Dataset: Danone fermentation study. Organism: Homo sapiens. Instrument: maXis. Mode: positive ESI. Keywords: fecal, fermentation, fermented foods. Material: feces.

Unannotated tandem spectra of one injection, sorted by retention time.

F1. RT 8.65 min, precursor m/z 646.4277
87.040 <6> 99.081 <8> 117.090 <6> 205.160 <4> 235.165 <9> 236.158 <4>
245.136 <4> 251.183 <4> 254.143 <4> 264.171 <4> 271.117 <4> 322.150 <4>
337.024 <4> 337.105 <62> 338.117 <5> 409.291 <5> 469.309 <5> 579.460 <4>
601.482 <4> 624.426 <4> 643.437 <7> 643.481 <8> 643.940 <8> 644.452 <12>
644.496 <5> 644.578 <6> 644.627 <4> 646.428 <100>

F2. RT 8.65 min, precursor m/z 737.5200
81.030 <53> 99.080 <100> 115.078 <36> 117.093 <63> 175.132 <66> 186.126 <39>
206.139 <41> 247.829 <44> 267.177 <48> 273.186 <32> 325.220 <30> 389.247 <38>
409.267 <70> 409.771 <29> 447.291 <58> 467.310 <60> 467.814 <38> 496.833 <35>
505.339 <37> 525.355 <39> 525.856 <33> 554.374 <41> 563.375 <46> 621.413 <42>
679.452 <89> 734.508 <34> 735.445 <85> 735.490 <76>

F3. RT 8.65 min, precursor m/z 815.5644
110.021 <5> 157.121 <6> 175.130 <6> 233.179 <6> 242.284 <4> 244.169 <6>
248.169 <4> 267.178 <7> 300.230 <5> 306.205 <7> 337.107 <7> 338.112 <5>
363.931 <5> 389.246 <14> 409.277 <10> 467.301 <5> 525.344 <11> 583.392 <6>
737.509 <10> 739.533 <5> 782.680 <5> 795.529 <4> 805.071 <5> 813.091 <15>
813.227 <9> 813.389 <4> 813.577 <22> 815.564 <100>

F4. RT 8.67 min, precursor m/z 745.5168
87.045 <8> 117.088 <12> 157.121 <16> 175.133 <20> 186.126 <8> 233.177 <7>
286.860 <9> 302.701 <8> 305.871 <8> 312.218 <8> 342.227 <12> 351.736 <8>
363.919 <11> 438.284 <11> 447.296 <13> 467.304 <8> 496.331 <8> 526.350 <8>
563.366 <10> 583.396 <7> 603.403 <8> 621.414 <10> 679.463 <12> 737.500 <16>
743.188 <36> 743.528 <51> 743.866 <26> 745.516 <100>

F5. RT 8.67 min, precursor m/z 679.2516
157.124 <6> 235.160 <3> 337.103 <40> 338.112 <19> 339.116 <3> 358.279 <2>
365.082 <3> 365.137 <100> 366.139 <30> 367.147 <3> 677.429 <8> 677.548 <2>

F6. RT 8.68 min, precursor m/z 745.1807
87.044 <10> 101.095 <6> 115.074 <8> 117.092 <8> 157.125 <4> 175.132 <14>
200.122 <5> 233.175 <7> 286.856 <5> 306.204 <6> 325.218 <4> 380.244 <6>
383.262 <4> 389.251 <5> 438.298 <6> 447.289 <6> 467.321 <5> 505.339 <5>
525.850 <5> 563.391 <4> 612.417 <4> 679.455 <6> 737.512 <8> 738.524 <5>
741.585 <4> 743.197 <15> 743.527 <20> 745.181 <100>

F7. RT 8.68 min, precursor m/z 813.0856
87.042 <30> 117.092 <32> 175.132 <58> 186.128 <17> 233.178 <38> 273.192 <25>
304.220 <18> 313.217 <16> 337.109 <44> 344.895 <16> 389.248 <36> 409.765 <22>
429.279 <22> 447.285 <20> 447.311 <22> 467.317 <22> 505.350 <20> 583.902 <17>
641.425 <17> 641.460 <26> 679.462 <29> 796.551 <18> 809.485 <20> 810.475 <22>
810.845 <17> 811.510 <19> 811.556 <19> 813.083 <100>

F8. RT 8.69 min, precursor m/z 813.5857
81.032 <18> 117.092 <46> 118.093 <13> 173.118 <13> 175.132 <55> 233.174 <20>
255.155 <18> 291.212 <14> 305.874 <22> 337.105 <17> 340.193 <17> 371.234 <14>
389.253 <25> 390.256 <13> 447.287 <14> 505.329 <13> 554.886 <14> 612.416 <14>
619.406 <15> 621.419 <16> 737.509 <21> 804.567 <18> 805.066 <21> 809.458 <13>
810.563 <13> 811.514 <14> 811.614 <18> 813.589 <100>

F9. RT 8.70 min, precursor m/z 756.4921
81.031 <5> 87.043 <22> 113.061 <3> 115.075 <5> 117.093 <3> 145.086 <3>
185.151 <3> 197.115 <3> 200.111 <4> 229.151 <3> 230.141 <3> 255.160 <3>
260.186 <3> 287.188 <4> 311.195 <3> 316.203 <3> 337.101 <17> 338.090 <3>
437.283 <3> 474.294 <3> 733.486 <9> 734.474 <3> 753.538 <3> 754.017 <34>
754.159 <3> 754.521 <20> 754.859 <3> 756.491 <100>

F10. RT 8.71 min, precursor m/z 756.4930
81.031 <2> 87.044 <23> 101.095 <2> 115.076 <2> 117.090 <1> 203.126 <2>
204.153 <1> 229.139 <4> 233.171 <2> 258.162 <3> 273.184 <2> 316.219 <1>
337.103 <15> 338.110 <3> 445.234 <2> 503.323 <1> 533.336 <2> 604.839 <1>
649.406 <2> 704.471 <4> 752.487 <2> 753.504 <2> 754.015 <41> 754.172 <2>
754.416 <3> 754.519 <30> 754.848 <1> 756.496 <100>

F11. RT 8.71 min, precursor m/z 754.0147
87.044 <67> 99.083 <18> 117.090 <12> 119.086 <8> 137.109 <12> 145.083 <17>
177.114 <10> 261.170 <8> 287.187 <15> 287.684 <10> 337.104 <35> 365.133 <14>
525.363 <9> 591.366 <12> 650.205 <8> 704.472 <8> 733.487 <32> 733.994 <17>
734.465 <10> 750.524 <16> 751.461 <10> 751.534 <32> 751.603 <16> 751.823 <13>
752.043 <27> 752.202 <9> 752.491 <12> 754.015 <100>

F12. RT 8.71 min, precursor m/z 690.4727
81.036 <4> 87.032 <3> 87.044 <7> 101.097 <4> 206.141 <4> 215.162 <3>
233.168 <3> 235.165 <3> 259.169 <3> 273.136 <3> 329.237 <3> 337.122 <3>
413.280 <3> 414.300 <5> 417.230 <3> 430.287 <3> 438.307 <3> 447.306 <4>
551.364 <4> 620.546 <3> 652.990 <3> 671.439 <3> 687.461 <3> 687.559 <3>
687.994 <23> 688.141 <4> 688.497 <12> 690.474 <100>

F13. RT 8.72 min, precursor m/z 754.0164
87.044 <100> 88.047 <7> 99.080 <11> 115.077 <6> 117.089 <12> 157.105 <8>
175.128 <9> 203.127 <14> 233.169 <11> 287.183 <11> 299.205 <7> 337.104 <35>
357.195 <7> 365.138 <9> 425.288 <7> 649.413 <7> 659.431 <7> 707.439 <7>
711.494 <7> 733.482 <21> 733.981 <13> 734.487 <7> 750.521 <6> 751.531 <40>
752.036 <22> 754.015 <83>

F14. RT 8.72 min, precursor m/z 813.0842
81.031 <10> 87.046 <9> 99.080 <15> 117.090 <45> 175.132 <17> 215.142 <8>
233.169 <7> 273.190 <12> 291.226 <8> 302.207 <7> 313.196 <8> 331.224 <8>
331.241 <8> 337.104 <7> 389.262 <7> 447.295 <10> 505.330 <8> 525.358 <9>
563.373 <17> 621.430 <6> 737.514 <20> 795.542 <9> 804.565 <8> 805.080 <7>
808.858 <6> 810.580 <12> 810.616 <8> 813.085 <100>

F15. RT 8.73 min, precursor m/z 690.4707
81.029 <4> 87.045 <7> 109.096 <2> 153.094 <2> 157.124 <6> 158.127 <2>
163.149 <4> 165.102 <3> 190.897 <2> 191.047 <3> 215.177 <4> 267.155 <2>
271.151 <3> 284.266 <2> 293.196 <2> 369.212 <2> 414.295 <3> 416.732 <2>
570.371 <2> 623.278 <2> 625.416 <2> 645.450 <2> 672.632 <3> 686.787 <4>
687.475 <4> 687.993 <7> 688.500 <17> 690.475 <100>

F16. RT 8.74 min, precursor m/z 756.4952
81.030 <2> 87.044 <17> 117.093 <2> 145.086 <2> 200.120 <4> 201.137 <2>
203.124 <3> 229.142 <5> 258.167 <3> 261.166 <2> 273.182 <1> 287.179 <2>
337.104 <6> 338.105 <2> 475.282 <2> 515.333 <1> 705.459 <1> 733.490 <4>
733.982 <4> 734.494 <2> 752.568 <1> 753.047 <1> 754.017 <41> 754.415 <1>
754.518 <28> 754.624 <2> 754.833 <3> 756.493 <100>

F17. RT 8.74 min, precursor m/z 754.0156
87.043 <100> 88.047 <7> 89.048 <6> 117.092 <12> 133.088 <6> 200.121 <14>
203.128 <12> 206.135 <7> 233.173 <9> 255.156 <13> 261.174 <6> 337.104 <14>
361.852 <6> 371.243 <9> 399.243 <6> 406.802 <6> 417.226 <6> 692.222 <7>
705.468 <11> 711.017 <6> 712.482 <6> 733.490 <19> 733.999 <15> 750.512 <7>
751.524 <28> 752.042 <10> 754.016 <82>

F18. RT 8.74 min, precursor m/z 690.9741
87.043 <15> 99.079 <13> 123.113 <5> 129.088 <7> 153.070 <6> 157.120 <18>
175.132 <9> 227.134 <6> 235.173 <6> 264.149 <8> 285.019 <5> 291.221 <6>
302.204 <6> 357.278 <11> 358.278 <8> 373.274 <6> 414.303 <10> 415.304 <6>
537.829 <7> 621.436 <5> 668.904 <6> 679.491 <6> 687.987 <19> 688.499 <22>
688.991 <13> 689.439 <17> 689.465 <21> 690.974 <100>

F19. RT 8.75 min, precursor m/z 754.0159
81.030 <3> 87.043 <43> 101.097 <8> 117.093 <8> 145.083 <3> 175.131 <3>
200.123 <5> 203.125 <12> 204.130 <4> 244.164 <5> 255.159 <3> 258.161 <5>
261.170 <4> 316.200 <5> 319.213 <4> 337.102 <21> 338.114 <5> 429.293 <3>
733.493 <5> 733.998 <8> 750.518 <8> 751.535 <19> 752.044 <16> 754.014 <100>

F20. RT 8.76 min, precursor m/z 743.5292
81.029 <17> 87.044 <100> 115.076 <20> 117.088 <22> 157.122 <25> 175.131 <24>
186.125 <13> 200.121 <24> 203.126 <32> 233.172 <16> 258.162 <15> 306.201 <16>
325.210 <13> 331.233 <21> 363.921 <15> 438.291 <23> 438.801 <13> 447.281 <15>
467.317 <14> 496.834 <13> 505.337 <18> 525.855 <19> 621.419 <15> 679.450 <29>
737.508 <20> 741.594 <42> 741.892 <13> 743.528 <58>

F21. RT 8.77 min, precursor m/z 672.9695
87.044 <20> 115.074 <13> 157.123 <20> 175.136 <9> 177.121 <15> 189.163 <10>
206.142 <10> 229.142 <11> 261.184 <10> 283.268 <11> 299.254 <18> 311.293 <9>
337.110 <20> 357.276 <100> 358.280 <20> 371.241 <12> 631.417 <20> 652.611 <10>
669.425 <26> 669.517 <10> 669.614 <30> 669.937 <29> 670.447 <22> 670.518 <9>
670.627 <24> 670.957 <52> 671.445 <12> 672.966 <29>

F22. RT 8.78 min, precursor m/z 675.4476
81.031 <4> 99.081 <6> 115.078 <3> 117.090 <5> 157.121 <8> 175.132 <4>
215.162 <5> 231.164 <3> 235.167 <5> 264.175 <7> 273.187 <4> 283.263 <6>
285.274 <4> 299.259 <9> 337.105 <40> 338.110 <3> 357.276 <20> 358.280 <5>
365.138 <100> 366.138 <6> 429.281 <4> 578.842 <3> 632.387 <3> 672.461 <5>
672.973 <19> 673.463 <13> 673.782 <3> 675.453 <72>

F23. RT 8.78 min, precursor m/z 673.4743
87.045 <54> 99.080 <13> 157.123 <48> 206.139 <26> 215.171 <17> 235.160 <51>
264.182 <18> 283.269 <22> 293.201 <18> 299.251 <41> 337.101 <39> 339.270 <14>
342.260 <16> 345.234 <14> 355.255 <19> 357.279 <73> 358.271 <19> 365.136 <51>
603.412 <13> 604.549 <12> 651.584 <15> 668.624 <16> 669.928 <32> 670.430 <43>
670.955 <16> 671.443 <23> 671.505 <56> 673.471 <100>

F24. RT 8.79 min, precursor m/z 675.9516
87.044 <3> 99.079 <4> 115.076 <3> 141.133 <3> 157.124 <9> 158.125 <3>
162.911 <4> 175.126 <7> 206.139 <3> 235.157 <4> 283.258 <4> 299.256 <5>
337.104 <34> 338.109 <6> 351.249 <3> 357.276 <10> 365.135 <100> 366.138 <11>
369.223 <3> 371.245 <3> 652.446 <3> 672.460 <4> 672.540 <3> 672.973 <17>
673.477 <18> 673.537 <8> 673.972 <10> 675.951 <75>

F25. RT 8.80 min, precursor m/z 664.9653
81.031 <58> 82.957 <29> 157.122 <100> 177.116 <55> 206.140 <38> 215.165 <40>
235.156 <39> 262.253 <32> 264.180 <31> 267.755 <32> 298.276 <34> 311.303 <48>
337.106 <61> 339.270 <35> 353.234 <46> 360.263 <31> 411.268 <38> 412.217 <31>
414.300 <42> 429.281 <32> 495.259 <36> 621.409 <43> 650.614 <42> 661.443 <38>
661.489 <40> 661.955 <57> 662.403 <42> 662.460 <58>

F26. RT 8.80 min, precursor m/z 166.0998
80.947 <2> 83.058 <3> 84.043 <8> 107.060 <4> 124.086 <82> 125.072 <11>
148.088 <4> 166.098 <100>

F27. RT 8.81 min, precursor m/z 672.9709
87.046 <32> 120.082 <14> 157.121 <39> 195.008 <14> 203.139 <17> 226.947 <16>
241.176 <15> 281.267 <17> 293.855 <15> 313.198 <15> 337.099 <25> 357.281 <41>
365.136 <39> 411.319 <14> 414.302 <16> 415.298 <23> 420.753 <16> 481.265 <15>
505.652 <15> 637.457 <14> 652.446 <15> 660.776 <19> 669.431 <70> 669.928 <96>
670.434 <55> 670.618 <26> 670.963 <36> 672.972 <100>

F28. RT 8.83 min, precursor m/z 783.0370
87.044 <100> 89.061 <15> 115.076 <14> 117.093 <48> 157.122 <23> 200.118 <16>
264.174 <12> 266.058 <12> 291.215 <16> 302.202 <18> 337.111 <14> 349.225 <16>
365.133 <15> 464.282 <18> 502.260 <16> 506.764 <18> 661.446 <24> 706.092 <12>
707.467 <13> 728.481 <15> 762.516 <22> 764.025 <14> 773.566 <14> 778.844 <20>
779.532 <14> 780.536 <29> 780.635 <16> 783.036 <70>

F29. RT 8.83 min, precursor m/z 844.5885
87.042 <8> 101.072 <6> 117.092 <6> 175.134 <13> 273.195 <6> 337.104 <8>
365.136 <43> 366.156 <8> 384.389 <7> 421.229 <6> 447.317 <9> 484.799 <6>
666.610 <7> 684.658 <8> 808.004 <16> 840.624 <8> 840.891 <10> 841.094 <6>
841.236 <12> 841.414 <7> 841.566 <16> 841.642 <13> 841.886 <8> 842.097 <11>
842.255 <7> 842.557 <14> 843.078 <6> 844.580 <100>

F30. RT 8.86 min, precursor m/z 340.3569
80.946 <6> 83.085 <2> 85.098 <3> 105.037 <13> 109.104 <3> 111.119 <4>
121.098 <3> 163.075 <15> 165.162 <3> 171.005 <3> 184.884 <3> 198.190 <3>
225.215 <3> 227.218 <4> 247.110 <4> 247.154 <3> 289.855 <2> 290.843 <3>
302.986 <3> 337.098 <5> 337.814 <2> 338.105 <47> 338.204 <3> 338.291 <2>
338.340 <15> 340.359 <100>

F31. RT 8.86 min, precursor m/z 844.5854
117.090 <4> 215.145 <2> 233.172 <2> 282.274 <2> 302.217 <2> 337.110 <2>
365.138 <4> 384.378 <3> 531.491 <2> 563.386 <2> 565.419 <2> 666.649 <3>
684.654 <4> 685.633 <2> 808.001 <3> 834.094 <2> 839.934 <2> 840.242 <2>
840.902 <4> 841.089 <2> 841.220 <2> 841.581 <5> 841.674 <3> 841.906 <5>
842.109 <16> 842.273 <2> 842.605 <18> 844.584 <100>

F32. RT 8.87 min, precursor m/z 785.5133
87.043 <16> 115.073 <1> 145.083 <2> 175.134 <3> 200.125 <2> 203.134 <3>
258.161 <2> 287.186 <1> 299.140 <2> 306.670 <1> 316.710 <1> 337.103 <1>
341.194 <2> 427.273 <1> 466.291 <2> 475.297 <1> 733.486 <2> 762.515 <8>
763.023 <3> 763.526 <3> 781.564 <2> 782.068 <2> 782.552 <2> 783.038 <29>
783.175 <2> 783.543 <30> 783.870 <2> 785.515 <100>

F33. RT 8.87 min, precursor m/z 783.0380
81.032 <10> 87.044 <100> 88.047 <6> 145.087 <6> 157.106 <5> 175.136 <6>
184.073 <11> 200.123 <10> 203.127 <8> 256.189 <6> 258.161 <6> 261.169 <7>
287.186 <8> 337.104 <7> 371.234 <6> 486.257 <6> 568.323 <6> 699.482 <6>
719.510 <6> 762.523 <19> 763.022 <19> 763.519 <14> 779.501 <14> 779.611 <12>
780.561 <20> 780.628 <9> 781.062 <23> 783.040 <81>

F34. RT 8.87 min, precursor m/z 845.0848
81.033 <2> 117.092 <4> 135.103 <2> 157.125 <3> 175.136 <3> 186.127 <2>
291.214 <2> 307.253 <3> 474.251 <2> 505.335 <2> 563.375 <4> 666.641 <2>
684.650 <2> 757.516 <2> 807.951 <2> 808.026 <3> 826.271 <2> 841.056 <2>
841.239 <4> 841.573 <8> 841.900 <4> 842.104 <16> 842.236 <2> 842.607 <14>
843.104 <6> 843.469 <2> 843.543 <5> 845.089 <100>

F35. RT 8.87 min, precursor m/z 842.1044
87.043 <26> 115.074 <10> 117.089 <24> 157.126 <11> 193.139 <9> 233.174 <9>
273.191 <14> 282.197 <10> 291.213 <10> 337.092 <9> 365.134 <18> 366.137 <11>
545.374 <10> 563.369 <10> 621.421 <10> 622.422 <13> 695.335 <10> 721.503 <9>
737.504 <11> 740.531 <9> 757.004 <11> 793.528 <10> 821.525 <10> 821.830 <11>
835.588 <10> 839.600 <16> 839.641 <15> 842.110 <100>

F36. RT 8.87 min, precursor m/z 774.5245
87.044 <100> 99.079 <5> 101.098 <7> 115.074 <4> 137.106 <6> 145.084 <4>
200.120 <11> 203.128 <15> 229.142 <14> 230.142 <4> 233.176 <13> 258.163 <10>
261.170 <4> 279.171 <7> 319.212 <7> 337.115 <5> 345.730 <9> 360.208 <4>
511.387 <4> 649.423 <4> 653.888 <4> 718.438 <5> 731.505 <4> 769.338 <4>
770.496 <6> 771.047 <6> 771.507 <13> 772.519 <5>

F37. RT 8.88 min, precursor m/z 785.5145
81.032 <2> 87.044 <22> 101.093 <1> 117.089 <1> 175.128 <1> 200.122 <4>
203.130 <1> 233.175 <1> 258.163 <2> 287.186 <3> 337.096 <1> 341.191 <1>
445.227 <1> 603.407 <1> 617.487 <1> 705.456 <1> 733.485 <2> 745.484 <1>
762.508 <4> 763.021 <4> 763.508 <1> 782.570 <2> 782.823 <1> 782.874 <1>
783.039 <37> 783.539 <33> 783.872 <1> 785.515 <100>

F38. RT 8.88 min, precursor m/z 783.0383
81.031 <9> 87.044 <59> 99.081 <5> 101.094 <5> 117.089 <7> 145.087 <6>
203.127 <17> 287.189 <5> 313.196 <6> 341.189 <8> 365.146 <5> 417.251 <7>
464.268 <6> 475.290 <7> 664.126 <7> 733.485 <7> 733.995 <10> 734.491 <7>
739.498 <7> 762.513 <33> 763.009 <16> 763.505 <12> 764.018 <8> 779.508 <16>
780.489 <8> 780.561 <20> 781.066 <19> 783.033 <100>

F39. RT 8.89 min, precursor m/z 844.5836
101.066 <1> 115.075 <2> 117.090 <3> 131.036 <2> 137.103 <1> 157.104 <1>
175.137 <3> 200.115 <1> 213.107 <1> 215.142 <2> 233.175 <4> 313.202 <2>
331.230 <1> 365.127 <1> 366.139 <1> 563.369 <4> 621.414 <1> 679.449 <2>
756.997 <1> 777.499 <1> 785.534 <1> 833.613 <2> 841.230 <2> 841.581 <4>
841.895 <3> 842.105 <13> 842.604 <10> 844.583 <100>

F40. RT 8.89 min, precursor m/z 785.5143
87.045 <18> 88.046 <1> 99.078 <1> 117.091 <3> 148.004 <1> 157.100 <1>
200.122 <3> 203.127 <3> 229.139 <2> 255.156 <1> 258.170 <2> 261.169 <1>
337.113 <1> 341.200 <1> 481.079 <1> 723.682 <1> 733.999 <2> 739.501 <1>
749.495 <1> 762.500 <3> 763.001 <3> 763.511 <3> 781.624 <1> 782.602 <2>
783.038 <30> 783.538 <33> 783.860 <2> 785.517 <100>

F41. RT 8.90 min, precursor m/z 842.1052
81.029 <9> 99.078 <10> 115.076 <8> 117.091 <35> 175.135 <29> 186.133 <8>
215.141 <13> 233.174 <8> 291.216 <13> 313.202 <10> 337.104 <11> 360.748 <10>
389.262 <8> 505.342 <12> 531.381 <8> 563.375 <10> 603.414 <9> 621.422 <13>
661.443 <11> 795.532 <9> 834.090 <9> 839.600 <7> 840.247 <8> 840.592 <7>
842.109 <100>

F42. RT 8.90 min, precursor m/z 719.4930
81.032 <4> 87.042 <3> 99.078 <5> 108.087 <6> 115.071 <5> 117.092 <5>
142.093 <3> 157.120 <6> 158.129 <3> 173.116 <3> 175.129 <5> 200.131 <4>
233.172 <4> 235.161 <5> 329.146 <3> 359.099 <2> 365.146 <3> 426.237 <3>
500.973 <3> 598.385 <3> 708.509 <4> 708.988 <3> 716.531 <4> 716.647 <4>
717.018 <12> 717.141 <3> 717.521 <15> 719.492 <100>

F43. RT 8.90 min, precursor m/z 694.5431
135.119 <6> 140.111 <4> 145.100 <4> 149.129 <4> 158.082 <4> 163.116 <6>
175.130 <4> 185.137 <3> 189.164 <6> 201.162 <8> 203.147 <4> 215.177 <13>
229.190 <4> 243.176 <4> 304.192 <5> 321.260 <7> 337.106 <4> 339.212 <3>
339.264 <10> 340.272 <5> 357.277 <7> 414.302 <100> 415.305 <27> 416.307 <4>
691.461 <14> 691.608 <4> 691.978 <6> 692.470 <6>

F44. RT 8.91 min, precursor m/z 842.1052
87.043 <8> 117.090 <24> 175.132 <16> 233.175 <18> 244.162 <7> 273.188 <18>
311.214 <6> 313.200 <5> 337.101 <5> 365.132 <5> 371.249 <6> 447.302 <8>
505.331 <8> 563.374 <7> 564.384 <5> 621.424 <5> 679.465 <9> 680.467 <8>
757.526 <5> 795.538 <5> 833.582 <7> 834.086 <8> 839.606 <9> 839.649 <6>
839.930 <8> 840.128 <12> 840.275 <5> 842.108 <100>

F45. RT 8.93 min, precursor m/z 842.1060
101.094 <8> 117.091 <45> 175.133 <23> 186.121 <20> 233.175 <21> 234.179 <8>
244.163 <12> 313.201 <8> 331.229 <11> 337.113 <12> 365.130 <8> 389.256 <16>
447.295 <23> 503.313 <9> 505.330 <14> 563.374 <17> 679.465 <12> 684.633 <9>
737.500 <13> 795.545 <22> 834.107 <16> 834.602 <10> 838.585 <9> 839.252 <12>
839.629 <17> 839.928 <15> 840.123 <8> 842.110 <100>

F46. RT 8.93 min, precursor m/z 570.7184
108.093 <4> 215.149 <5> 227.807 <4> 228.819 <3> 244.168 <5> 283.286 <3>
284.284 <4> 290.134 <3> 300.305 <3> 310.317 <4> 312.317 <8> 328.335 <4>
344.899 <3> 389.256 <3> 467.317 <3> 487.318 <4> 511.921 <3> 546.578 <3>
567.471 <3> 567.567 <6> 570.719 <100>

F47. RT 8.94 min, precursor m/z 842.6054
81.030 <12> 99.081 <13> 101.098 <9> 115.074 <8> 117.090 <30> 157.120 <7>
175.133 <16> 215.148 <7> 233.177 <11> 273.186 <15> 331.218 <8> 389.253 <10>
505.336 <17> 563.379 <17> 619.399 <8> 621.411 <11> 679.462 <11> 737.511 <6>
795.527 <7> 833.585 <10> 834.086 <8> 839.585 <8> 839.625 <14> 840.129 <10>
840.626 <6> 840.911 <8> 841.094 <11> 842.606 <100>

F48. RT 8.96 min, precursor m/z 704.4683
81.031 <9> 99.079 <8> 117.087 <4> 157.121 <11> 177.122 <3> 184.071 <11>
206.140 <9> 214.139 <3> 269.131 <3> 278.254 <5> 308.311 <3> 309.293 <5>
337.103 <3> 365.135 <71> 366.139 <14> 438.265 <3> 448.329 <4> 621.387 <3>
653.467 <3> 659.444 <4> 681.479 <4> 681.932 <3> 681.967 <5> 701.486 <6>
701.986 <25> 702.495 <22> 702.802 <4> 704.468 <100>

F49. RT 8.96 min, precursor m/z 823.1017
87.045 <19> 99.079 <18> 101.097 <11> 108.085 <17> 115.074 <27> 117.091 <100>
137.111 <14> 157.121 <16> 159.139 <12> 175.133 <68> 195.145 <14> 204.150 <22>
215.165 <17> 233.173 <65> 262.196 <20> 271.199 <12> 291.223 <36> 292.220 <14>
300.224 <12> 320.240 <13> 349.258 <28> 367.270 <13> 541.390 <11> 764.181 <12>
820.592 <25> 820.918 <14> 821.264 <33> 821.591 <19>

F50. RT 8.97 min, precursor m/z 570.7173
81.032 <4> 87.042 <6> 197.115 <4> 213.124 <3> 233.171 <3> 248.159 <3>
264.712 <4> 273.180 <3> 282.281 <6> 283.282 <16> 284.291 <9> 286.859 <6>
300.300 <4> 310.284 <4> 311.313 <4> 312.315 <10> 328.337 <3> 337.105 <3>
365.155 <3> 447.304 <3> 496.327 <4> 563.377 <4> 563.496 <4> 565.567 <3>
567.491 <3> 567.576 <19> 568.579 <5> 570.720 <100>

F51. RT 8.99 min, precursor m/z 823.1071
81.031 <28> 87.046 <35> 99.079 <39> 101.091 <25> 108.087 <28> 115.075 <29>
117.090 <100> 118.092 <22> 157.124 <34> 166.129 <32> 175.136 <83> 231.159 <18>
233.175 <81> 262.197 <50> 291.180 <20> 291.221 <65> 300.224 <25> 320.240 <18>
407.282 <29> 409.271 <21> 541.402 <20> 557.154 <24> 563.373 <21> 820.613 <24>
820.899 <55> 821.235 <28> 821.508 <27> 821.549 <38>
